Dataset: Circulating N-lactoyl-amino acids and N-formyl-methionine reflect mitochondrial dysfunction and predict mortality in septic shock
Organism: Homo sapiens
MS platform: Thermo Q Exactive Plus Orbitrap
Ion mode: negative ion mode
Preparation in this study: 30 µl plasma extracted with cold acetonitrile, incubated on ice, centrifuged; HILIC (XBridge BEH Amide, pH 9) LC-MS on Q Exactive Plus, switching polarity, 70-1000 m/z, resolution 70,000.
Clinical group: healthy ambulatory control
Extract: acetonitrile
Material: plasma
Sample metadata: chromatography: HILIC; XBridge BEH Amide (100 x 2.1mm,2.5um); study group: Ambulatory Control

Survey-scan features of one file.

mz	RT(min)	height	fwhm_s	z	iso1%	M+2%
104.062	5.17	2.5e5	9	-	-	-
120.045	5.17	2.3e5	10	-	-	-
169.070	5.17	1.9e5	9	-	-	-
86.052	5.17	1.8e5	10	-	-	-
88.040	5.17	1.8e5	6	-	-	-
91.059	5.17	1.6e5	10	-	-	-
111.009	5.17	1.6e5	21	-	-	-
205.052	5.17	1.6e5	11	-	-	-
153.059	5.17	1.6e5	13	-	-	-
114.992	5.17	1.5e5	8	-	-	-
411.129	5.17	1.5e5	9	-	-	-
192.060	5.17	1.4e5	7	-	-	-
381.150	5.17	1.3e5	10	-	-	-
135.083	5.17	1.3e5	6	-	-	-
110.025	5.17	1.2e5	20	-	-	-
134.036	5.17	1.1e5	14	-	-	-
86.001	5.17	1.1e5	7	-	-	-
225.088	5.17	8.2e4	11	-	-	-
117.019	5.19	5.9e5	8	-	-	-
102.046	5.19	4.7e5	13	-	-	-
94.039	5.19	4.4e5	10	-	-	-
127.001	5.19	4.1e5	10	-	-	-
77.016	5.19	3.6e5	12	-	-	-
364.137	5.19	3.1e5	10	-	-	-
237.092	5.19	2.6e5	12	-	-	-
215.067	5.19	2.3e5	8	-	-	-
186.077	5.19	2.0e5	12	-	-	-
133.014	5.19	1.9e5	19	-	-	-
201.038	5.19	1.7e5	8	-	-	-
99.028	5.19	1.6e5	5	-	-	-
101.021	5.19	1.6e5	10	-	-	-
100.991	5.19	1.5e5	10	-	-	-
207.051	5.19	1.4e5	9	-	-	-
152.056	5.19	1.4e5	10	-	-	-
91.004	5.19	1.4e5	13	-	-	-
112.040	5.19	1.4e5	28	-	-	-
156.013	5.19	1.3e5	95	-	-	-
108.030	5.19	1.2e5	13	-	-	-
116.026	5.19	1.1e5	19	-	-	-
171.028	5.19	1.0e5	12	-	-	-
546.172	5.19	8.7e4	5	-	-	-
553.189	5.21	5.7e5	12	-	-	-
282.120	5.21	5.2e5	6	-	-	-
288.140	5.21	4.9e5	5	-	-	-
321.113	5.21	4.6e5	9	-	-	-
245.140	5.21	4.0e5	5	-	-	-
547.169	5.21	3.2e5	13	-	-	-
303.114	5.21	2.9e5	5	-	-	-
307.084	5.21	2.0e5	10	-	-	-
324.073	5.21	1.9e5	5	-	-	-
118.051	5.21	1.6e5	7	-	-	-
327.101	5.21	1.5e5	13	-	-	-
552.192	5.21	1.4e5	13	-	-	-
214.997	5.21	1.1e5	15	-	-	-
109.041	5.21	1.0e5	92	-	-	-
162.041	5.21	8.5e4	11	-	-	-
127.004	5.21	7.7e4	8	-	-	-
193.035	5.21	7.3e4	8	-	-	-
115.002	5.21	6.1e4	13	-	-	-
315.094	5.23	5.1e5	9	-	-	-
195.089	5.23	2.3e5	6	-	-	-
377.146	5.23	2.1e5	12	-	-	-
126.020	5.23	1.2e5	9	-	-	-
332.166	5.23	9.8e4	6	-	-	-
211.061	5.23	7.4e4	7	-	-	-
319.067	5.25	6.9e5	5	1	16	-
267.110	5.25	6.8e5	4	-	-	-
221.067	5.25	6.1e5	6	-	-	-
348.140	5.25	5.6e5	5	-	-	-
271.006	5.25	5.2e5	4	-	-	-
353.105	5.25	3.5e5	4	-	-	-
353.009	5.25	3.4e5	6	-	-	-
464.208	5.25	2.3e5	4	-	-	-
125.018	5.25	2.3e5	5	-	-	-
168.981	5.25	2.1e5	5	-	-	-
117.929	5.25	2.0e5	12	-	-	-
275.054	5.25	1.8e5	4	-	-	-
458.188	5.25	1.2e5	5	-	-	-
264.035	5.25	1.2e5	4	-	-	-
303.059	5.27	7.3e5	7	-	-	-
124.015	5.27	6.2e5	6	-	-	-
347.085	5.27	6.0e5	6	-	-	-
200.987	5.27	4.8e5	5	-	-	-
158.082	5.27	4.6e5	5	-	-	-
145.014	5.27	4.5e5	6	-	-	-
191.020	5.27	3.8e5	12	-	-	-
737.052	5.27	3.7e5	6	1	24	-
278.981	5.27	3.4e5	5	-	-	-
278.071	5.27	3.2e5	5	-	-	-
372.042	5.27	2.9e5	6	-	-	-
160.089	5.27	2.8e5	5	-	-	-
112.999	5.27	2.6e5	8	-	-	-
245.043	5.27	2.4e5	4	-	-	-
285.002	5.27	2.4e5	6	-	-	-
87.020	5.27	1.9e5	8	-	-	-
343.995	5.27	1.5e5	5	-	-	-
314.102	5.27	1.4e5	5	-	-	-
140.010	5.27	1.3e5	6	-	-	-
97.005	5.27	1.2e5	5	-	-	-
202.998	5.27	1.1e5	5	-	-	-
230.103	5.27	1.1e5	6	-	-	-
122.025	5.27	1.0e5	26	-	-	-
140.030	5.27	1.0e5	7	-	-	-
172.025	5.27	1.0e5	5	-	-	-
292.036	5.27	9.1e4	6	-	-	-
157.051	5.27	6.4e4	7	-	-	-
156.005	5.27	5.8e4	7	-	-	-
547.042	5.29	6.8e5	6	-	-	-
266.947	5.29	6.4e5	6	-	-	-
334.042	5.29	4.3e5	5	-	-	-
122.000	5.29	3.3e5	6	-	-	-
96.960	5.29	2.5e5	6	-	-	-
187.098	5.29	1.3e5	8	-	-	-
503.078	5.29	1.2e5	5	-	-	-
199.007	5.29	1.1e5	21	-	-	-
152.010	5.29	1.0e5	5	-	-	-
335.258	5.29	8.4e4	5	-	-	-
157.087	5.29	6.8e4	11	-	-	-
167.027	5.31	6.1e5	7	-	-	-
166.950	5.31	3.7e5	7	-	-	-
525.060	5.31	2.8e5	5	-	-	-
209.067	5.31	1.8e5	6	-	-	-
693.089	5.31	1.6e5	5	-	-	-
283.030	5.31	7.1e4	5	-	-	-
110.000	5.31	5.2e4	6	-	-	-
329.099	5.33	5.5e5	8	-	-	-
134.895	5.33	5.3e5	7	-	-	-
189.003	5.33	5.1e5	8	-	-	-
224.980	5.33	3.4e5	5	-	-	-
136.892	5.33	1.9e5	4	-	-	-
96.970	5.33	1.0e5	7	-	-	-
98.967	5.33	3.9e4	5	-	-	-
160.062	5.35	3.5e5	5	-	-	-
322.083	5.35	2.3e5	7	-	-	-
328.103	5.35	1.7e5	7	-	-	-
337.095	5.35	1.2e5	7	-	-	-
106.041	5.35	5.1e4	9	-	-	-
379.146	5.37	6.6e5	5	-	-	-
372.130	5.37	4.9e5	5	-	-	-
155.046	5.37	4.1e5	6	-	-	-
157.062	5.37	3.9e5	5	-	-	-
366.109	5.37	3.3e5	5	-	-	-
88.041	5.37	3.3e5	10	-	-	-
315.094	5.37	2.3e5	5	-	-	-
264.998	5.37	1.8e5	5	-	-	-
159.077	5.37	8.7e4	5	-	-	-
236.861	5.39	3.6e5	4	-	-	-
146.082	5.39	8.4e4	6	-	-	-
90.010	5.39	6.7e4	12	-	-	-
172.958	5.39	6.5e4	6	-	-	-
220.887	5.39	5.1e4	7	-	-	-
116.960	5.41	2.2e5	8	-	-	-
95.986	5.41	9.0e4	7	-	-	-
394.859	5.41	7.3e4	6	-	-	-
141.067	5.41	6.0e4	5	-	-	-
84.029	5.41	4.9e4	7	-	-	-
200.033	5.43	2.7e5	6	-	-	-
181.072	5.43	2.5e5	5	-	-	-
116.978	5.43	2.0e5	5	-	-	-
95.014	5.43	1.6e5	9	-	-	-
168.991	5.43	8.5e4	6	-	-	-
123.009	5.43	6.7e4	13	-	-	-
134.047	5.43	4.6e4	13	-	-	-
289.033	5.45	6.1e5	5	-	-	-
187.001	5.45	4.3e5	8	-	-	-
337.055	5.45	4.0e5	6	-	-	-
343.074	5.45	3.5e5	6	-	-	-
190.011	5.45	2.7e5	14	-	-	-
214.049	5.45	1.8e5	6	-	-	-
244.114	5.45	1.8e5	8	-	-	-
217.012	5.45	9.8e4	12	-	-	-
212.033	5.45	9.6e4	7	-	-	-
283.054	5.45	9.0e4	7	-	-	-
233.007	5.45	8.7e4	7	-	-	-
435.031	5.45	7.9e4	5	-	-	-
258.964	5.45	7.5e4	12	-	-	-
72.970	5.45	4.5e4	6	-	-	-
490.857	5.47	5.9e5	15	-	-	-
336.971	5.47	5.8e5	10	1	10	-
132.947	5.47	4.6e5	14	-	-	-
238.994	5.47	4.1e5	8	-	-	-
434.948	5.47	4.1e5	7	-	-	-
882.766	5.47	2.6e5	8	-	-	-
492.855	5.47	2.2e5	15	-	-	-
842.830	5.47	2.1e5	7	-	-	-
534.883	5.47	1.0e5	12	-	-	-
510.885	5.47	8.4e4	12	-	-	-
489.873	5.47	7.9e4	9	-	-	-
742.777	5.47	7.7e4	15	-	-	-
438.904	5.47	7.5e4	8	-	-	-
294.960	5.47	7.0e4	7	-	-	-
335.930	5.49	7.1e5	10	1	8	22
744.853	5.49	6.6e5	6	1	19	43
452.902	5.49	5.4e5	13	1	17	39
784.788	5.49	5.3e5	8	1	22	46
550.878	5.49	5.1e5	12	-	-	-
338.929	5.49	4.2e5	10	-	-	-
454.919	5.49	3.9e5	9	-	-	-
356.940	5.49	3.7e5	10	-	-	-
354.925	5.49	3.6e5	13	-	-	-
108.013	5.49	3.3e5	6	-	-	-
604.866	5.49	3.3e5	12	-	-	-
433.907	5.49	3.3e5	9	-	-	-
552.896	5.49	3.1e5	8	-	-	-
648.853	5.49	3.1e5	13	-	-	-
143.970	5.49	2.4e5	14	-	-	-
650.852	5.49	2.3e5	10	-	-	-
205.990	5.49	2.3e5	6	-	-	-
277.033	5.49	2.1e5	8	-	-	-
884.763	5.49	1.9e5	7	-	-	-
532.925	5.49	1.7e5	7	-	-	-
134.944	5.49	1.5e5	14	-	-	-
606.863	5.49	1.5e5	10	-	-	-
240.952	5.49	1.5e5	13	-	-	-
531.883	5.49	1.5e5	7	-	-	-
650.876	5.49	1.4e5	6	-	-	-
412.907	5.49	1.2e5	9	-	-	-
230.043	5.49	1.2e5	9	-	-	-
690.809	5.49	1.2e5	12	-	-	-
171.006	5.49	1.1e5	15	-	-	-
980.740	5.49	1.1e5	7	-	-	-
435.905	5.49	1.1e5	6	-	-	-
436.946	5.49	9.7e4	7	-	-	-
644.801	5.49	9.6e4	16	-	-	-
356.923	5.49	9.6e4	10	-	-	-
159.055	5.49	9.6e4	9	-	-	-
71.878	5.49	9.1e4	6	-	-	-
296.919	5.49	8.7e4	12	-	-	-
394.896	5.49	8.7e4	9	-	-	-
353.167	5.49	8.7e4	6	-	-	-
352.726	5.49	7.6e4	10	-	-	-
88.238	5.49	6.1e4	7	-	-	-
97.977	5.51	4.2e5	9	-	-	-
237.953	5.51	2.6e5	10	-	-	-
256.947	5.51	2.4e5	16	-	-	-
436.906	5.51	2.4e5	12	-	-	-
552.876	5.51	2.1e5	9	-	-	-
158.984	5.51	1.5e5	8	-	-	-
293.919	5.51	1.1e5	12	-	-	-
423.982	5.51	9.1e4	5	-	-	-
391.897	5.51	9.1e4	14	-	-	-
592.831	5.51	7.1e4	12	-	-	-
122.960	5.51	6.9e4	10	-	-	-
125.036	5.51	3.7e4	16	-	-	-
156.982	5.53	7.4e5	10	-	-	-
440.948	5.53	6.0e5	6	-	-	-
170.044	5.53	5.5e5	7	-	-	-
339.961	5.53	5.2e5	6	-	-	-
157.001	5.53	4.9e5	12	-	-	-
582.934	5.53	4.6e5	6	-	-	-
678.913	5.53	4.2e5	6	-	-	-
410.998	5.53	4.2e5	6	-	-	-
169.002	5.53	4.1e5	7	-	-	-
675.903	5.53	3.9e5	6	-	-	-
289.003	5.53	3.8e5	6	-	-	-
260.065	5.53	3.4e5	6	-	-	-
191.007	5.53	3.3e5	7	-	-	-
538.925	5.53	2.8e5	6	-	-	-
244.994	5.53	2.6e5	6	-	-	-
609.962	5.53	2.5e5	6	-	-	-
508.975	5.53	2.4e5	5	-	-	-
612.972	5.53	2.4e5	5	-	-	-
776.889	5.53	2.1e5	6	-	-	-
718.848	5.53	2.1e5	6	-	-	-
323.930	5.53	2.0e5	5	-	-	-
715.838	5.53	1.9e5	5	-	-	-
419.017	5.53	1.8e5	5	-	-	-
442.946	5.53	1.7e5	5	-	-	-
620.870	5.53	1.7e5	6	-	-	-
424.917	5.53	1.6e5	7	-	-	-
187.109	5.53	1.6e5	5	-	-	-
677.902	5.53	1.5e5	5	-	-	-
119.045	5.53	1.4e5	6	-	-	-
680.912	5.53	1.3e5	6	-	-	-
516.993	5.53	1.3e5	5	-	-	-
484.938	5.53	1.2e5	6	-	-	-
187.014	5.53	1.2e5	5	-	-	-
421.907	5.53	1.2e5	7	-	-	-
341.959	5.53	1.2e5	6	-	-	-
522.894	5.53	1.1e5	6	-	-	-
773.879	5.53	1.1e5	6	-	-	-
158.923	5.53	1.1e5	14	-	-	-
816.825	5.53	9.8e4	5	-	-	-
367.966	5.53	9.4e4	6	-	-	-
579.904	5.53	8.7e4	5	-	-	-
171.139	5.53	8.3e4	18	-	-	-
636.902	5.53	8.0e4	6	-	-	-
199.038	5.53	8.0e4	13	-	-	-
519.883	5.53	7.7e4	5	-	-	-
540.923	5.53	7.1e4	6	-	-	-
141.955	5.53	6.5e4	15	-	-	-
342.971	5.55	7.2e5	6	-	-	-
511.985	5.55	6.6e5	5	-	-	-
172.012	5.55	6.0e5	7	-	-	-
316.031	5.55	5.3e5	5	-	-	-
437.938	5.55	4.7e5	6	-	-	-
319.041	5.55	4.5e5	5	-	-	-
514.995	5.55	4.0e5	5	-	-	-
187.997	5.55	3.4e5	6	-	-	-
93.055	5.55	3.4e5	7	-	-	-
175.012	5.55	3.3e5	7	-	-	-
170.033	5.55	3.0e5	8	-	-	-
172.002	5.55	2.9e5	7	-	-	-
156.977	5.55	2.8e5	7	-	-	-
535.915	5.55	2.6e5	6	-	-	-
416.006	5.55	2.5e5	5	-	-	-
92.048	5.55	2.5e5	7	-	-	-
326.940	5.55	2.3e5	7	-	-	-
147.017	5.55	2.1e5	8	-	-	-
313.021	5.55	1.9e5	5	-	-	-
202.080	5.55	1.8e5	5	-	-	-
513.983	5.55	1.8e5	5	-	-	-
144.007	5.55	1.7e5	7	-	-	-
439.936	5.55	1.6e5	5	-	-	-
344.969	5.55	1.5e5	5	-	-	-
116.035	5.55	1.5e5	7	-	-	-
219.051	5.55	1.5e5	6	-	-	-
159.998	5.55	1.5e5	14	-	-	-
241.984	5.55	1.4e5	7	-	-	-
369.008	5.55	1.1e5	6	-	-	-
481.928	5.55	1.0e5	5	-	-	-
205.090	5.55	9.8e4	6	-	-	-
537.914	5.55	9.7e4	5	-	-	-
411.913	5.55	9.5e4	10	-	-	-
113.001	5.55	7.0e4	13	-	-	-
605.869	5.55	6.9e4	10	-	-	-
260.076	5.57	5.1e5	6	-	-	-
257.066	5.57	4.3e5	5	-	-	-
263.095	5.57	2.5e5	5	-	-	-
260.085	5.57	2.5e5	5	-	-	-
219.038	5.57	1.8e5	8	-	-	-
139.994	5.57	1.4e5	19	-	-	-
266.055	5.57	1.3e5	6	-	-	-
168.018	5.57	1.2e5	6	-	-	-
222.048	5.57	1.1e5	8	-	-	-
328.901	5.57	7.8e4	12	-	-	-
157.013	5.59	2.9e5	9	-	-	-
326.016	5.59	2.1e5	6	-	-	-
423.994	5.59	1.7e5	5	-	-	-
171.037	5.59	8.8e4	6	-	-	-
124.040	5.59	8.3e4	30	-	-	-
248.000	5.61	2.8e5	5	-	-	-
214.956	5.61	1.6e5	16	-	-	-
177.041	5.61	9.3e4	7	-	-	-
156.927	5.63	6.9e5	9	-	-	-
271.114	5.63	6.6e5	14	-	-	-
179.038	5.63	5.7e5	6	-	-	-
277.134	5.63	5.4e5	13	-	-	-
268.104	5.63	4.6e5	14	-	-	-
274.124	5.63	3.6e5	8	-	-	-
286.060	5.63	3.2e5	6	1	17	-
238.093	5.63	2.5e5	6	-	-	-
292.081	5.63	2.2e5	5	-	-	-
168.078	5.63	2.0e5	12	-	-	-
201.124	5.63	1.5e5	5	-	-	-
214.024	5.63	1.2e5	6	-	-	-
296.883	5.63	1.1e5	13	-	-	-
166.063	5.63	8.4e4	7	-	-	-
97.965	5.63	7.2e4	19	-	-	-
546.824	5.63	5.8e4	18	-	-	-
110.036	5.63	5.6e4	7	-	-	-
129.092	5.63	5.2e4	7	-	-	-
181.986	5.63	4.0e4	6	-	-	-
150.023	5.65	5.7e5	9	-	-	-
105.019	5.65	4.6e5	5	-	-	-
327.153	5.65	4.2e5	6	-	-	-
350.870	5.65	2.1e5	11	-	-	-
314.005	5.65	1.9e5	6	-	-	-
199.013	5.65	1.7e5	5	-	-	-
116.047	5.65	1.6e5	5	-	-	-
196.926	5.65	1.4e5	19	-	-	-
411.982	5.65	1.4e5	5	-	-	-
99.009	5.65	1.4e5	9	-	-	-
448.847	5.65	1.1e5	18	-	-	-
296.979	5.65	1.0e5	5	-	-	-
139.000	5.65	9.8e4	16	-	-	-
394.859	5.65	8.6e4	7	-	-	-
214.960	5.65	7.6e4	6	-	-	-
287.077	5.65	7.0e4	5	-	-	-
352.867	5.65	7.0e4	6	-	-	-
492.837	5.65	6.9e4	7	-	-	-
159.066	5.65	6.2e4	5	-	-	-
181.060	5.65	6.0e4	6	-	-	-
100.004	5.65	5.1e4	7	-	-	-
145.062	5.65	4.9e4	7	-	-	-
98.949	5.65	4.8e4	7	-	-	-
126.031	5.65	4.4e4	9	-	-	-
174.017	5.67	7.4e5	5	-	-	-
218.007	5.67	6.7e5	5	-	-	-
199.001	5.67	6.3e5	5	-	-	-
252.893	5.67	4.2e5	8	-	-	-
191.020	5.67	3.9e5	7	-	-	-
129.019	5.67	3.8e5	8	-	-	-
212.160	5.67	3.8e5	5	-	-	-
318.096	5.67	3.7e5	5	-	-	-
253.984	5.67	2.9e5	5	-	-	-
203.104	5.67	2.2e5	5	-	-	-
160.949	5.67	2.0e5	7	-	-	-
219.003	5.67	2.0e5	5	-	-	-
256.086	5.67	2.0e5	5	-	-	-
